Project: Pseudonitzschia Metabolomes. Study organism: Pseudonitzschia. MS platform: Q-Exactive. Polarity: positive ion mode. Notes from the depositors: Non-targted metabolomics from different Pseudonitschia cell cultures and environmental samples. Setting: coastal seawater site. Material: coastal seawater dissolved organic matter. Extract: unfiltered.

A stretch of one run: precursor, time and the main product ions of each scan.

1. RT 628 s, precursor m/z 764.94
184.0734	8
215.1045	9
381.2040	51
509.1165	100
637.0263	14

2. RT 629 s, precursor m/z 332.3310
91.0544	40
240.2689	26
332.3315	100

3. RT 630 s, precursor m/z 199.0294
97.0077	18
106.9921	40
125.0027	100
148.0187	6
158.0031	46
176.0136	30

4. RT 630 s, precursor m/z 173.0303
99.0034	12
122.0194	66
132.0037	21
150.0144	100
173.0304	6

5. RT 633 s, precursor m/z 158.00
78.9973	8
97.0077	45
106.9920	39
125.0026	100
148.0186	7

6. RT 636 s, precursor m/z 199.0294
97.0077	18
106.9920	39
125.0026	100
148.0186	7
158.0031	47
176.0136	31

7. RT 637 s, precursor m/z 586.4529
85.1013	19
87.0443	7
89.0599	100
117.0910	8
133.0860	65
177.1123	22
243.2324	5
287.2578	4
415.2534	4
447.3487	6
569.4254	6

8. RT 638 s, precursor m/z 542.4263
85.1014	19
87.0443	7
89.0599	100
117.0911	4
133.0861	55
177.1125	19
243.2325	6
287.2581	4
371.2282	7
525.4015	10

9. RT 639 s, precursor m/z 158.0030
78.9973	7
97.0078	46
106.9921	37
125.0027	100
148.0187	6

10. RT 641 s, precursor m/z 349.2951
85.1013	14
89.0599	100
107.0701	6
133.0861	37
151.0965	5
177.1124	8
195.1228	21

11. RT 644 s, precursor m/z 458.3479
85.1013	26
87.0443	5
89.0599	89
93.0700	5
121.0649	74
133.0861	62
135.0805	5
147.0807	10
165.0915	53
177.1129	12
209.1168	22
227.1273	5
247.2048	18
291.2316	20
315.1804	100
441.3221	32
447.3476	4

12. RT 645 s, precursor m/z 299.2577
79.0545	14
81.0701	74
83.0857	76
85.1015	17
93.0700	26
95.0857	79
97.0651	19
97.1014	100
107.0857	22
109.1013	79
111.1169	53
119.0858	22
121.1013	54
123.1169	36
125.1328	18
127.1119	84
133.1012	32
135.1174	19
137.1325	19
147.1171	26
149.1329	19
161.1331	30
163.1482	24
165.1277	18
175.1484	23
179.1431	17
184.8889	18
198.0506	14
211.0580	20
212.0653	16
235.2432	15
245.2267	43
253.2526	23
263.2372	37
282.1436	71
299.2582	75

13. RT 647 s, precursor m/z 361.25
85.1014	22
102.9521	12
104.9681	100
122.9787	96
129.0184	18

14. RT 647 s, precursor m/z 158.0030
78.9973	7
97.0077	45
106.9920	36
125.0026	100
148.0186	6

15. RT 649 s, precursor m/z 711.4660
85.0652	3
94.9842	3
101.0770	3
120.9663	12
121.1004	3
151.8992	3
164.0087	14
170.9708	3
171.0232	3
184.1635	2
357.0711	3
534.7944	3
570.4539	6
711.4722	100

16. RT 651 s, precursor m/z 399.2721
85.0285	1
159.0088	1
171.0057	2
189.0157	1
199.0730	1
287.1254	1
313.1805	1
315.1564	11
341.2686	2
399.2713	100

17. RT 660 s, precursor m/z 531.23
83.0105	1
89.0600	1
105.8987	1
111.0418	3
127.0367	3
155.0675	1
156.0755	1
171.0632	1
199.0941	1
215.0896	1
243.1231	1
320.1249	1
391.4404	1
405.0841	1
482.4606	1
531.2252	100

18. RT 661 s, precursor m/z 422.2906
83.0858	4
109.1014	44
113.0963	8
127.1119	100
149.0237	48

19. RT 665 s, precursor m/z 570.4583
85.1014	17
89.0599	100
97.1013	4
117.0907	5
133.0860	55
177.1123	17
271.2628	5
371.2278	6
553.4321	8

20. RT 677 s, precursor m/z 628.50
85.1014	15
87.0443	5
89.0598	100
97.1012	6
117.0908	6
133.0860	54
177.1123	17
285.2784	5
329.3054	4
611.4736	6

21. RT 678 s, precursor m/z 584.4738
83.0857	5
85.1013	17
87.0442	5
89.0598	100
97.1013	5
117.0911	5
133.0861	54
177.1122	17
285.2779	7
329.3052	4
371.2286	4
447.3486	5
567.4472	9

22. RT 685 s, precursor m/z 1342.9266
327.0788	4
383.1412	17
439.2037	45
495.2664	100
551.3291	57
607.3922	66
663.4550	89

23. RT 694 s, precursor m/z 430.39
90.9767	36
158.9643	26
226.9520	22
311.2941	100
430.3893	27

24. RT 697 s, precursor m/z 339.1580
142.9388	88
339.1574	100

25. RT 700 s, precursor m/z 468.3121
94.0265	20
144.0092	100
397.2758	42
468.3102	28

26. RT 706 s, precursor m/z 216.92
80.9481	100
90.9768	29

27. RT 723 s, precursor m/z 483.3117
159.0089	100
347.2924	9
397.2753	67
483.3117	80

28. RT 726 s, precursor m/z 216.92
80.9481	100
90.9767	25

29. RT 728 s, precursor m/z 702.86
90.9768	40
158.9643	56
226.9519	100
294.9388	5
362.9265	19
430.9142	4

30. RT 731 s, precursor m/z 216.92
80.9481	100
90.9768	28

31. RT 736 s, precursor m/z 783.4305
270.9864	10
273.1817	3
329.0277	19
555.2221	57
783.4299	100

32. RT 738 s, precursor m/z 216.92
80.9481	100
90.9768	27

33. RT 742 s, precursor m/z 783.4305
270.9860	13
273.1803	2
329.0278	13
555.2217	51
783.4303	100

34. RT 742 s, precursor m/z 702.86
90.9767	38
158.9643	54
226.9519	100
294.9388	5
362.9272	19

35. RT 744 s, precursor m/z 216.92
80.9481	100
90.9768	28

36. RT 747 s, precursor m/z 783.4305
270.9862	12
273.1787	9
329.0281	17
555.1384	2
555.2220	56
783.4301	100

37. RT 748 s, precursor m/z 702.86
90.9767	38
158.9643	52
226.9520	100
294.9383	5
362.9267	18
430.9178	5

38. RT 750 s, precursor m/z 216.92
80.9481	100
90.9768	28

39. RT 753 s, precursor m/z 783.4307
270.9858	11
273.1805	7
329.0286	18
555.2225	49
783.4311	100

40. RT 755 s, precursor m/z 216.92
80.9481	100
90.9768	26
